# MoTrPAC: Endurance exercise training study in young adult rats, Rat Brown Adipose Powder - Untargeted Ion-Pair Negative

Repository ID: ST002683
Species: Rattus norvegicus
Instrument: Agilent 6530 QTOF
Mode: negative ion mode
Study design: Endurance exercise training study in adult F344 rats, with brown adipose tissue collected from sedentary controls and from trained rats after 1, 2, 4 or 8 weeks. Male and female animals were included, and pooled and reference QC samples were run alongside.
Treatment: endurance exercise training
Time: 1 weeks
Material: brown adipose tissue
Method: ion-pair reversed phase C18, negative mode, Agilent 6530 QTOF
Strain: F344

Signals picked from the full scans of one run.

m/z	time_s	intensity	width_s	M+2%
1084.067	482	3.5e3	4	-
795.973	482	3.4e3	7	-
453.967	482	3.1e3	7	-
450.993	482	2.9e3	7	-
895.051	482	2.6e3	5	-
433.032	482	2.6e3	6	-
1117.040	483	1.1e4	6	-
444.981	483	8.0e3	7	-
810.983	483	5.4e3	6	-
1066.063	483	5.4e3	7	-
461.943	483	5.4e3	7	-
298.985	483	4.7e3	7	-
306.055	483	4.5e3	6	-
78.954	483	4.3e3	7	-
370.043	483	4.0e3	6	-
1132.048	483	3.8e3	6	-
1076.563	483	3.7e3	6	-
718.058	483	3.5e3	7	-
59.010	483	3.3e3	7	-
902.555	483	3.3e3	6	-
1073.583	483	3.0e3	4	-
466.003	483	3.0e3	6	-
698.085	483	2.9e3	5	-
1110.069	484	8.7e3	5	-
816.999	484	7.5e3	7	-
459.988	484	5.6e3	6	-
832.009	484	5.5e3	8	-
1111.054	484	5.0e3	6	-
462.962	484	4.2e3	6	-
832.966	484	3.7e3	5	-
754.008	484	2.4e3	6	-
525.952	485	3.0e3	9	-
143.991	488	5.0e3	22	-
234.975	488	4.1e3	23	-
217.003	489	1.2e4	23	6
463.007	489	2.6e3	22	-
525.989	489	2.6e3	5	-
219.977	490	7.3e3	22	-
141.017	490	5.3e3	23	-
301.980	492	3.3e3	25	-
336.016	492	3.2e3	7	-
299.006	493	5.4e3	22	-
983.994	493	5.2e3	54	-
225.927	494	6.1e3	22	-
161.913	494	4.2e3	22	-
243.899	494	3.1e3	21	-
306.050	495	3.9e3	7	-
383.983	495	2.8e3	22	-
434.071	502	8.4e3	6	-
134.047	502	3.3e3	8	-
356.104	502	3.0e3	7	-
116.929	503	3.3e3	12	-
354.134	504	6.7e3	7	-
222.952	504	4.0e3	22	-
326.193	505	2.9e3	22	-
420.042	507	5.2e3	6	-
358.198	507	2.5e3	13	-
211.001	508	6.8e3	12	-
321.049	509	8.0e3	5	-
680.112	510	8.0e3	4	-
1027.174	510	7.4e3	4	-
668.112	510	5.7e3	5	-
1029.189	510	5.5e3	3	-
360.072	510	3.6e3	8	-
589.021	510	2.6e3	9	-
1085.147	511	1.2e4	10	-
707.135	511	8.0e3	6	-
1079.135	511	7.5e3	10	-
461.996	511	5.8e3	11	-
507.019	511	5.5e3	12	-
737.082	511	4.7e3	11	-
670.092	511	4.2e3	10	-
464.973	511	3.5e3	12	-
606.085	511	2.7e3	13	-
504.045	512	1.0e4	11	-
361.074	512	8.9e3	9	-
1073.154	512	5.5e3	9	-
1059.156	512	5.2e3	7	-
813.073	512	4.6e3	12	-
60.117	512	4.6e3	4	-
885.624	512	4.5e3	7	-
896.615	512	4.5e3	7	-
888.632	512	4.3e3	7	-
63.454	512	4.2e3	6	-
1054.197	512	3.0e3	6	-
61.856	512	2.9e3	6	-
61.010	512	2.8e3	4	-
62.333	512	2.6e3	5	-
900.123	512	2.5e3	8	-
1055.199	513	1.1e4	6	-
78.960	513	1.1e4	9	-
1062.665	513	1.0e4	7	-
794.058	513	9.2e3	12	11
59.959	513	8.5e3	5	-
1096.101	513	5.7e3	9	45
1056.189	513	5.1e3	9	-
1070.148	513	5.1e3	8	-
96.970	513	5.0e3	9	-
60.009	513	4.2e3	4	-
59.881	513	4.1e3	5	-
61.063	513	4.0e3	5	-
61.696	513	3.9e3	6	-
61.617	513	3.8e3	5	-
60.038	513	3.8e3	6	-
61.115	513	3.5e3	5	-
61.167	513	3.5e3	4	-
80.565	513	3.3e3	5	-
59.801	513	3.2e3	5	-
80.505	513	3.0e3	4	-
59.853	513	2.9e3	4	-
1160.139	513	2.9e3	9	-
79.266	513	2.8e3	4	-
79.209	513	2.8e3	4	-
61.221	513	2.8e3	4	-
62.281	513	2.7e3	6	-
100.743	513	2.7e3	4	-
712.095	513	2.6e3	6	-
61.776	513	2.5e3	6	-
303.080	514	1.1e4	6	-
793.044	514	8.8e3	8	-
791.087	514	8.8e3	9	-
368.037	514	8.7e3	10	-
300.106	514	6.6e3	6	-
1140.106	514	3.5e3	8	38
316.074	514	2.7e3	4	-
146.084	514	2.6e3	8	-
717.105	515	8.0e3	10	-
443.986	515	5.9e3	8	-
325.107	515	5.5e3	6	-
731.077	515	4.6e3	11	-
1100.116	515	4.4e3	10	-
1081.139	515	3.9e3	8	-
899.623	515	3.2e3	9	-
1074.157	515	3.0e3	7	-
815.027	515	2.9e3	12	-
466.011	515	2.8e3	8	-
1163.103	516	5.7e3	11	-
722.193	516	4.9e3	5	-
1162.091	516	2.6e3	10	-
438.126	517	8.6e3	6	-
510.061	517	7.7e3	12	-
1169.121	517	5.4e3	6	-
509.994	517	5.1e3	20	-
130.944	517	4.6e3	21	-
526.028	517	4.5e3	12	-
816.044	517	3.9e3	12	-
375.131	517	3.2e3	6	-
879.040	517	3.0e3	11	-
529.004	517	3.0e3	15	-
255.090	517	2.6e3	6	-
516.011	518	1.1e4	22	-
656.175	518	1.0e4	5	-
513.036	518	7.4e3	16	-
450.040	518	5.6e3	13	-
885.056	518	5.0e3	8	-
453.015	518	2.7e3	14	-
532.042	518	2.6e3	17	-
546.064	519	4.8e3	5	-
411.042	519	3.5e3	4	-
678.156	519	3.0e3	5	-
132.923	519	2.5e3	18	-
394.090	520	6.3e3	6	-
1011.310	520	2.8e3	14	-
855.225	521	1.1e4	6	13
594.973	521	2.7e3	14	-
161.914	522	3.9e3	22	-
600.988	523	4.4e3	22	-
685.967	523	2.9e3	21	-
299.006	524	3.7e3	25	-
59.014	525	4.5e3	28	-
381.009	525	3.3e3	20	-
869.213	526	4.6e3	6	-
383.984	526	2.5e3	18	-
217.003	527	1.0e4	27	-
219.977	527	5.7e3	26	-
143.991	527	4.2e3	23	-
305.023	527	2.6e3	18	-
330.061	527	2.5e3	7	-
141.017	528	4.7e3	26	-
222.952	528	3.9e3	22	-
301.980	529	2.7e3	20	-
254.981	530	2.4e3	4	-
280.159	531	3.4e3	25	-
390.135	531	3.0e3	7	-
444.121	534	5.7e3	6	-
124.984	534	3.4e3	30	-
401.899	536	2.5e3	9	-
225.927	538	7.3e3	21	-
326.193	538	2.8e3	26	-
328.045	539	1.3e4	6	-
413.022	539	3.4e3	6	-
245.034	539	2.8e3	10	-
115.921	539	2.7e3	7	-
231.944	539	2.5e3	10	-
582.192	540	6.1e3	6	-
940.199	544	4.1e3	7	-
669.062	544	3.7e3	6	-
939.203	544	2.7e3	6	-
917.220	544	2.4e3	4	-
1090.753	544	2.4e3	5	-
667.064	545	7.8e3	9	-
305.069	545	6.8e3	6	-
731.102	545	2.6e3	9	-
261.073	545	2.5e3	7	-
306.076	546	3.1e3	13	-
844.359	546	3.1e3	9	-
57.977	546	2.8e3	5	-
733.053	546	2.5e3	6	-
395.088	547	7.1e3	6	-
980.189	547	5.3e3	9	32
740.085	547	4.3e3	9	-
1194.788	547	2.8e3	4	-
1002.171	547	2.5e3	9	-
247.056	547	2.4e3	7	-
146.966	548	8.4e3	4	-
576.105	548	7.7e3	4	-
1166.274	548	7.1e3	5	38
1188.256	548	4.4e3	4	-
756.051	548	2.5e3	10	-
677.091	548	2.4e3	9	-
214.987	549	4.3e3	4	-
272.994	549	2.9e3	6	-
201.996	549	2.7e3	4	-
117.019	550	1.2e4	5	-
765.158	550	4.8e3	3	-
350.037	551	6.8e3	4	-
338.066	551	4.6e3	5	-
938.175	551	4.1e3	8	-
1099.137	551	3.1e3	3	-
1149.718	551	2.5e3	8	-
1190.190	551	2.4e3	11	-
1149.213	552	4.1e3	8	-
1043.694	552	3.4e3	7	-
923.103	553	7.3e3	8	-
158.925	553	3.2e3	7	-
341.085	554	1.1e4	5	-
1195.198	554	9.9e3	6	-
1194.864	554	9.4e3	5	-
1124.518	554	6.8e3	5	-
1195.530	554	6.6e3	5	-
1150.691	554	6.4e3	7	-
939.650	554	6.1e3	6	-
1045.170	554	6.1e3	5	-
1124.855	554	5.5e3	5	-
1125.185	554	5.3e3	6	-
483.020	554	3.4e3	7	-
271.985	554	3.3e3	7	-
974.205	554	2.9e3	6	-
77.039	554	2.7e3	6	-
940.153	554	2.7e3	7	-
120.981	555	8.6e3	8	-
536.069	555	7.4e3	7	-
519.042	555	5.9e3	9	-
1185.241	555	4.9e3	6	-
308.005	555	4.2e3	9	-
200.947	555	3.4e3	5	-
730.077	555	3.2e3	8	-
1178.665	555	2.8e3	7	-
1134.140	555	2.6e3	8	-
854.128	556	9.7e3	8	-
629.135	556	7.5e3	7	-
854.629	556	4.8e3	8	-
564.063	556	4.4e3	7	-
1131.847	556	2.6e3	5	-
1073.154	556	2.4e3	10	-
881.085	557	8.1e3	10	-
1092.119	557	8.0e3	10	-
1181.671	557	7.5e3	5	-
311.977	557	7.3e3	8	-
523.012	557	6.1e3	10	-
970.638	557	5.8e3	5	-
309.954	557	5.5e3	11	-
232.010	557	5.2e3	7	-
1076.658	557	5.0e3	5	-
1058.148	557	3.7e3	7	-
198.918	557	3.6e3	6	-
1192.663	557	3.3e3	4	-
1087.143	557	3.2e3	8	-
979.162	557	2.8e3	11	-
865.619	557	2.6e3	9	-
304.061	557	2.6e3	9	-
1132.181	557	2.5e3	6	-
557.091	558	8.8e3	12	-
163.937	558	7.5e3	7	-
670.050	558	5.8e3	11	-
768.127	558	4.9e3	12	-
1114.103	558	4.1e3	6	-
903.066	558	3.4e3	5	-
506.042	558	3.1e3	7	-
610.083	558	2.6e3	6	-
1150.214	558	2.5e3	10	-
676.064	559	1.2e4	5	-
295.006	559	5.7e3	7	-
1120.119	559	4.7e3	5	-
528.024	559	4.7e3	5	-
181.947	559	4.7e3	8	-
909.081	559	4.5e3	5	-
404.150	559	4.3e3	5	-
1044.694	559	2.6e3	7	-
1057.191	560	1.2e4	5	-
635.121	560	6.0e3	5	-
1079.172	560	5.3e3	5	-
322.045	560	3.4e3	6	-
761.043	560	2.7e3	4	-
868.137	560	2.7e3	5	-
698.118	561	1.0e4	5	9
837.087	561	8.9e3	5	-
1048.122	561	6.9e3	4	-
1026.142	561	5.5e3	4	-
859.070	561	3.0e3	3	-
622.070	562	7.1e3	6	-
1009.101	562	5.6e3	5	-
820.046	562	5.4e3	5	-
626.052	562	4.8e3	4	-
987.119	562	4.4e3	5	-
689.048	562	3.6e3	5	-
1031.083	562	3.3e3	4	-
1198.153	562	2.5e3	5	-
133.014	563	1.3e4	7	-
1131.103	563	1.0e4	5	-
1050.127	563	5.4e3	9	17
1170.123	563	4.9e3	4	-
1028.145	563	4.8e3	5	-
1179.195	563	3.8e3	4	-
1153.085	563	3.4e3	5	-
672.008	563	3.3e3	7	-
1072.109	563	3.0e3	10	-
289.018	564	7.8e3	4	-
704.041	565	5.2e3	6	-
953.136	565	4.0e3	8	-
691.051	566	1.2e4	7	6
861.073	566	9.2e3	9	-
706.001	566	5.4e3	7	-
710.058	566	3.8e3	8	-
726.031	566	2.8e3	8	-
975.118	566	2.6e3	9	-
1010.078	566	2.5e3	4	-
1142.119	567	6.6e3	5	19
707.016	567	6.5e3	8	9
644.028	567	3.2e3	6	-
946.053	567	2.6e3	8	-
798.011	568	4.9e3	8	-
1164.101	568	3.0e3	6	-
803.104	568	2.7e3	4	-
557.018	569	2.9e3	6	-
620.016	569	2.7e3	7	-
174.041	570	1.2e4	6	-
259.018	570	7.7e3	6	-
386.034	570	5.4e3	5	-
663.087	570	3.3e3	7	-
782.144	570	3.0e3	7	-
615.086	571	3.4e3	6	-
698.123	572	7.6e3	6	-
219.978	572	3.1e3	20	-
673.053	573	9.4e3	6	-
686.122	573	5.4e3	6	-
799.108	573	4.2e3	5	-
128.018	573	2.5e3	5	-
217.003	574	5.7e3	24	-
610.057	574	4.9e3	6	-
695.033	574	4.6e3	5	-
821.091	574	4.4e3	6	-
141.017	574	4.4e3	11	-
143.991	574	4.0e3	9	-
633.126	574	2.9e3	15	-
431.033	574	2.6e3	14	-
421.104	574	2.4e3	7	-
467.091	575	6.8e3	6	18
130.944	575	2.7e3	10	-
640.068	576	4.6e3	6	-
703.063	576	3.7e3	5	-
161.914	576	3.2e3	9	-
225.927	577	3.0e3	12	-
404.150	578	1.0e4	6	-
749.189	578	5.4e3	6	-
834.979	579	4.1e3	7	-
813.064	579	3.1e3	7	-
576.074	579	2.7e3	8	-
791.082	580	8.6e3	7	-
750.001	580	7.2e3	8	-
659.009	580	6.5e3	6	9
1183.083	580	4.7e3	5	-
1155.086	580	4.1e3	5	-
662.049	580	3.2e3	6	-
1177.064	580	2.9e3	5	-
656.033	580	2.8e3	6	-
687.051	581	1.2e4	7	10
788.068	581	1.0e4	5	16
382.100	581	3.6e3	6	-
905.128	581	3.3e3	7	-
657.991	581	2.8e3	6	-
810.049	582	5.2e3	5	-
135.030	582	4.2e3	6	-
1108.094	582	2.6e3	3	-
1023.071	583	1.1e4	5	14
115.004	583	8.0e3	5	-
1045.051	583	4.2e3	5	-
207.015	583	4.2e3	6	-
245.023	584	7.4e3	6	-
526.995	584	6.2e3	6	-
